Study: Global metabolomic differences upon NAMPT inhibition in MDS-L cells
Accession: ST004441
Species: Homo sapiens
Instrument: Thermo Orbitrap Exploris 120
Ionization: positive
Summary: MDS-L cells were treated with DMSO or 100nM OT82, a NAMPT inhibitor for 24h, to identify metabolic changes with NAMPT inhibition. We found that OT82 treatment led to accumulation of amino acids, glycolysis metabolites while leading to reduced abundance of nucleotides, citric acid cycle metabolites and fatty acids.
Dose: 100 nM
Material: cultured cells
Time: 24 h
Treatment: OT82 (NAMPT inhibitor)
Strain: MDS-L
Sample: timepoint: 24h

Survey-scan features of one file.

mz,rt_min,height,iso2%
118.528,1.96,2.8e5,-
400.764,1.96,2.4e5,-
296.256,1.96,1.5e5,-
167.999,1.96,1.5e5,-
879.317,1.96,1.0e5,-
217.081,1.96,7.7e4,-
268.063,1.96,6.5e4,-
249.110,1.96,6.4e4,-
598.374,1.96,6.0e4,-
149.988,1.96,4.7e4,-
171.101,1.96,4.3e4,-
181.014,1.96,4.0e4,-
172.005,1.96,3.9e4,-
362.926,1.96,3.8e4,-
367.132,1.96,4.1e5,-
205.060,1.96,3.2e5,-
129.127,1.96,3.1e5,-
301.285,1.96,2.2e5,-
155.047,1.96,2.0e5,-
281.139,1.96,2.0e5,-
90.008,1.96,1.5e5,-
882.716,1.96,1.0e5,-
111.117,1.96,9.2e4,-
179.106,1.96,7.5e4,-
318.300,1.96,5.1e4,-
153.127,1.96,4.8e4,-
270.064,1.96,4.7e4,-
339.178,1.96,4.6e4,-
208.021,1.96,4.1e4,-
217.527,1.97,1.8e5,-
88.509,1.97,1.4e5,-
184.002,1.97,1.2e5,-
365.193,1.97,1.1e5,-
447.057,1.97,9.0e4,-
325.162,1.97,8.6e4,-
391.284,1.97,8.3e4,-
238.178,1.97,8.0e4,-
352.133,1.97,7.8e4,-
285.290,1.97,7.2e4,-
353.194,1.97,5.4e4,-
92.504,1.97,4.9e4,-
358.222,1.97,4.0e4,-
215.530,1.97,4.8e5,-
216.530,1.97,3.9e5,-
236.043,1.97,3.5e5,-
379.070,1.97,3.2e5,-
222.146,1.97,2.6e5,-
200.165,1.97,1.8e5,-
237.043,1.97,1.4e5,-
216.196,1.97,1.4e5,-
298.016,1.97,1.1e5,-
380.164,1.97,1.1e5,-
383.204,1.97,1.1e5,-
323.146,1.97,1.1e5,-
114.037,1.97,8.8e4,-
478.058,1.97,8.5e4,-
369.189,1.97,8.2e4,-
437.029,1.97,8.2e4,-
523.359,1.97,7.0e4,-
435.031,1.97,7.0e4,-
393.330,1.97,5.5e4,-
706.584,1.97,5.2e4,-
346.222,1.97,5.0e4,-
113.096,1.97,4.6e4,-
161.096,1.97,4.5e4,-
423.199,1.97,4.5e4,-
132.531,1.98,4.9e5,-
130.522,1.98,2.6e5,-
480.309,1.98,1.8e5,-
295.151,1.98,1.8e5,-
383.147,1.98,1.1e5,-
307.151,1.98,1.1e5,-
305.136,1.98,8.2e4,-
318.191,1.98,5.5e4,-
328.212,1.98,4.3e4,-
323.183,1.98,4.3e4,-
441.210,1.98,3.4e4,-
675.544,1.98,1.6e5,-
327.181,1.98,1.4e5,-
132.035,1.98,1.1e5,-
389.251,1.98,9.1e4,-
207.124,1.98,7.7e4,-
455.226,1.98,5.8e4,-
409.184,1.98,4.1e4,-
411.199,1.98,3.7e4,-
421.183,1.98,3.7e4,-
207.018,1.98,4.3e5,-
362.217,1.98,2.4e5,-
405.285,1.98,1.8e5,-
209.013,1.98,1.7e5,-
390.249,1.98,1.7e5,-
135.081,1.98,1.4e5,-
385.183,1.98,1.2e5,-
494.324,1.98,8.1e4,-
141.091,1.98,7.7e4,-
184.485,1.98,7.3e4,-
198.185,1.98,6.7e4,-
689.560,1.98,6.2e4,-
784.581,1.98,6.1e4,-
181.122,1.98,6.0e4,-
224.989,1.98,5.7e4,-
185.997,1.98,5.5e4,-
402.263,1.98,4.7e4,-
67.042,1.98,4.7e4,-
409.220,1.98,4.2e4,-
450.343,1.98,4.2e4,-
261.110,1.98,3.6e4,-
729.295,1.99,3.3e5,-
171.149,1.99,3.0e5,-
387.274,1.99,2.8e5,-
87.081,1.99,1.3e5,-
768.365,1.99,1.3e5,-
724.339,1.99,1.1e5,-
200.237,1.99,1.1e5,-
304.285,1.99,9.2e4,-
363.178,1.99,6.7e4,-
422.311,1.99,6.6e4,-
449.294,1.99,6.5e4,-
349.162,1.99,6.3e4,-
256.264,1.99,6.3e4,-
318.228,1.99,5.7e4,-
397.184,1.99,5.3e4,-
330.228,1.99,5.3e4,-
437.215,1.99,4.3e4,-
502.293,1.99,1.6e5,-
221.115,1.99,8.5e4,-
297.168,1.99,6.0e4,-
244.264,2.00,4.2e5,-
199.130,2.00,1.9e5,-
315.178,2.00,1.3e5,-
401.266,2.00,1.3e5,-
277.141,2.00,8.0e4,-
379.173,2.00,7.1e4,-
255.159,2.00,6.0e4,-
313.162,2.00,4.7e4,-
437.178,2.00,5.6e4,-
309.167,2.01,8.3e4,-
306.895,2.01,7.8e4,-
183.988,2.01,5.9e4,-
545.343,2.01,5.2e4,-
334.223,2.01,5.1e4,-
316.212,2.01,4.5e4,-
383.259,2.01,4.2e4,-
360.238,2.01,4.0e4,-
269.175,2.01,3.9e4,-
272.295,2.01,2.9e5,-
214.253,2.01,2.3e5,-
258.170,2.01,8.6e4,-
298.274,2.01,8.3e4,-
453.189,2.01,5.7e4,-
237.148,2.01,5.1e4,-
344.243,2.01,4.8e4,-
182.962,2.01,4.4e4,-
267.193,2.01,3.9e4,-
572.335,2.01,3.8e4,-
286.274,2.01,3.5e4,-
302.115,2.02,2.2e5,-
113.071,2.02,1.9e5,-
257.057,2.02,1.6e5,-
276.269,2.02,1.3e5,-
274.084,2.02,1.1e5,-
286.201,2.02,1.1e5,-
227.201,2.02,8.3e4,-
321.167,2.02,8.1e4,-
320.066,2.02,7.2e4,-
404.264,2.02,5.5e4,-
407.204,2.02,4.9e4,-
753.562,2.02,4.8e4,-
901.368,2.02,3.0e5,-
705.582,2.02,2.8e5,-
213.110,2.02,1.3e5,-
896.413,2.02,1.0e5,-
788.608,2.02,1.0e5,-
184.073,2.02,8.0e4,-
376.233,2.02,7.5e4,-
351.178,2.02,7.5e4,-
191.104,2.02,6.3e4,-
376.358,2.02,5.7e4,-
341.196,2.02,5.1e4,-
413.266,2.02,5.1e4,-
399.199,2.02,5.0e4,-
288.217,2.02,4.6e4,-
114.964,2.02,3.0e4,-
945.395,2.02,3.9e5,-
399.764,2.02,2.8e5,-
446.239,2.02,1.5e5,-
169.122,2.02,1.5e5,-
438.298,2.02,1.4e5,-
474.270,2.02,1.4e5,-
731.607,2.02,1.0e5,-
369.225,2.02,8.4e4,-
940.439,2.02,7.3e4,-
393.189,2.02,6.1e4,-
197.116,2.02,5.6e4,-
240.196,2.02,5.5e4,-
702.563,2.02,5.3e4,-
394.242,2.02,4.5e4,-
405.188,2.02,4.0e4,-
225.149,2.02,3.8e4,-
769.594,2.02,3.7e4,-
99.081,2.03,4.2e5,-
451.194,2.03,3.9e5,-
186.131,2.03,2.9e5,-
236.162,2.03,2.8e5,-
214.180,2.03,2.6e5,-
381.188,2.03,2.6e5,-
227.164,2.03,2.4e5,-
151.112,2.03,2.1e5,-
258.206,2.03,1.5e5,-
209.154,2.03,1.4e5,-
370.295,2.03,1.2e5,-
133.101,2.03,7.4e4,-
171.138,2.03,6.7e4,-
676.547,2.03,6.0e4,-
243.159,2.03,5.2e4,-
379.209,2.03,5.1e4,-
720.591,2.03,4.8e4,-
442.338,2.03,4.8e4,-
341.262,2.03,4.4e4,-
157.122,2.03,4.0e4,-
397.238,2.03,3.4e4,-
733.558,2.03,4.0e5,-
706.539,2.03,1.5e5,-
302.284,2.03,1.1e5,-
339.178,2.03,8.3e4,-
125.096,2.03,7.5e4,-
447.293,2.03,6.9e4,-
793.544,2.03,5.6e4,-
316.248,2.03,5.2e4,-
377.194,2.03,5.1e4,-
337.199,2.03,4.4e4,-
469.205,2.03,4.3e4,-
740.558,2.03,4.2e4,-
467.168,2.03,4.1e4,-
194.118,2.03,3.9e4,-
258.279,2.04,4.1e5,-
730.539,2.04,2.0e5,-
213.600,2.04,1.5e5,-
752.559,2.04,1.0e5,-
318.300,2.04,9.8e4,-
718.539,2.04,8.8e4,-
329.270,2.04,8.6e4,-
277.128,2.04,8.4e4,-
329.316,2.04,5.9e4,-
214.601,2.04,5.5e4,-
271.227,2.04,4.8e4,-
391.209,2.04,4.7e4,-
415.194,2.04,4.5e4,-
333.167,2.04,4.5e4,-
764.560,2.04,4.2e4,-
794.569,2.04,3.9e4,-
423.236,2.04,3.8e4,-
313.237,2.04,3.4e5,-
263.125,2.04,2.8e5,-
327.141,2.04,1.5e5,-
701.560,2.04,1.2e5,-
235.130,2.04,1.1e5,-
246.152,2.04,9.9e4,-
718.575,2.04,9.5e4,-
240.232,2.04,9.5e4,-
393.740,2.04,9.3e4,-
375.212,2.04,9.3e4,-
195.138,2.04,7.5e4,-
439.230,2.04,6.4e4,-
702.544,2.04,5.5e4,-
323.183,2.04,5.1e4,-
277.216,2.04,4.7e4,-
388.270,2.04,4.4e4,-
747.610,2.04,3.8e4,-
374.882,2.04,3.5e4,-
172.005,2.04,3.4e4,-
228.269,2.05,3.5e5,-
367.136,2.05,1.9e5,-
405.285,2.05,1.6e5,-
322.186,2.05,1.5e5,-
810.601,2.05,1.1e5,-
350.218,2.05,8.6e4,-
728.521,2.05,5.1e4,-
740.523,2.05,5.0e4,-
752.521,2.05,4.6e4,-
745.558,2.05,4.5e4,-
763.595,2.05,4.5e4,-
376.306,2.05,4.3e4,-
395.204,2.05,3.3e5,-
390.212,2.05,6.8e4,-
291.157,2.05,5.9e4,-
480.345,2.05,5.4e4,-
745.594,2.05,5.3e4,-
355.211,2.05,5.2e4,-
362.226,2.05,3.6e4,-
754.062,2.05,3.6e4,-
770.607,2.05,3.3e4,-
270.316,2.06,3.1e5,-
300.290,2.06,2.9e5,-
766.575,2.06,1.4e5,-
348.326,2.06,1.3e5,-
293.172,2.06,8.2e4,-
199.169,2.06,7.8e4,-
418.280,2.06,6.2e4,-
282.279,2.06,6.2e4,-
307.188,2.06,4.2e4,-
314.233,2.06,3.9e4,-
407.756,2.06,1.8e5,-
211.133,2.06,1.4e5,-
416.337,2.06,8.8e4,-
341.157,2.06,6.5e4,-
149.023,2.06,6.4e4,-
247.178,2.06,6.1e4,-
330.227,2.06,6.1e4,-
335.183,2.06,5.6e4,-
757.559,2.06,5.3e4,-
719.579,2.06,5.2e4,-
322.259,2.06,5.1e4,-
347.219,2.06,4.9e4,-
347.183,2.06,3.8e4,-
374.327,2.07,1.0e5,-
465.210,2.07,9.6e4,-
385.183,2.07,8.3e4,-
349.199,2.07,6.2e4,-
346.311,2.07,5.1e4,-
355.278,2.07,5.0e4,-
225.196,2.07,4.8e4,-
738.543,2.07,3.5e4,-
435.236,2.07,3.3e4,-
372.311,2.07,3.7e5,-
316.321,2.07,3.2e5,-
158.964,2.07,1.8e5,-
312.290,2.07,1.3e5,-
136.022,2.07,9.0e4,-
360.363,2.07,5.7e4,-
337.235,2.07,4.9e4,-
261.110,2.07,4.8e5,-
242.284,2.07,1.7e5,-
265.177,2.07,7.8e4,-
99.014,2.08,2.7e5,-
272.295,2.08,2.1e5,-
643.569,2.08,1.7e5,-
223.169,2.08,1.4e5,-
76.200,2.08,1.4e5,-
365.170,2.08,1.2e5,-
134.097,2.08,1.2e5,-
69.070,2.08,9.7e4,-
420.764,2.08,9.0e4,-
696.497,2.08,5.5e4,-
724.528,2.08,4.4e5,-
97.515,2.08,3.1e5,-
400.266,2.08,1.9e5,-
744.591,2.08,1.5e5,-
265.141,2.08,1.5e5,-
112.528,2.08,1.4e5,-
653.598,2.08,1.3e5,-
266.152,2.08,1.2e5,-
850.554,2.08,1.2e5,-
352.898,2.08,1.2e5,-
768.589,2.08,1.1e5,-
731.542,2.08,1.1e5,-
272.222,2.08,1.1e5,-
406.748,2.08,1.0e5,-
263.162,2.08,1.0e5,-
767.578,2.08,9.9e4,-
351.214,2.08,9.6e4,-
756.554,2.08,9.6e4,-
175.148,2.08,9.4e4,-
130.905,2.08,9.3e4,-
134.095,2.08,9.2e4,-
163.991,2.08,8.1e4,-
814.687,2.08,7.9e4,-
707.543,2.08,7.7e4,-
357.301,2.08,7.5e4,-
397.325,2.08,7.5e4,-
805.555,2.08,7.4e4,-
678.507,2.08,7.4e4,-
174.953,2.08,7.1e4,-
238.907,2.08,6.6e4,-
269.211,2.08,6.6e4,-
88.112,2.08,6.6e4,-
362.853,2.08,6.2e4,-
114.055,2.08,4.0e4,-
362.926,2.09,3.4e5,-
258.279,2.09,3.2e5,-
211.169,2.09,2.4e5,-
762.592,2.09,2.4e5,-
139.112,2.09,1.8e5,-
746.510,2.09,1.1e5,-
500.379,2.09,1.1e5,-
420.885,2.09,1.0e5,-
248.170,2.09,9.7e4,-
342.278,2.09,8.2e4,-
794.606,2.09,8.2e4,-
335.219,2.09,8.2e4,-
746.607,2.09,8.1e4,-
813.685,2.09,7.4e4,-
217.105,2.09,6.7e4,-
102.092,2.09,6.2e4,-
566.889,2.09,5.9e4,-
297.243,2.09,5.8e4,-
131.035,2.09,5.8e4,-
145.986,2.09,5.2e4,-
808.585,2.09,4.5e5,-
352.291,2.09,3.5e5,-
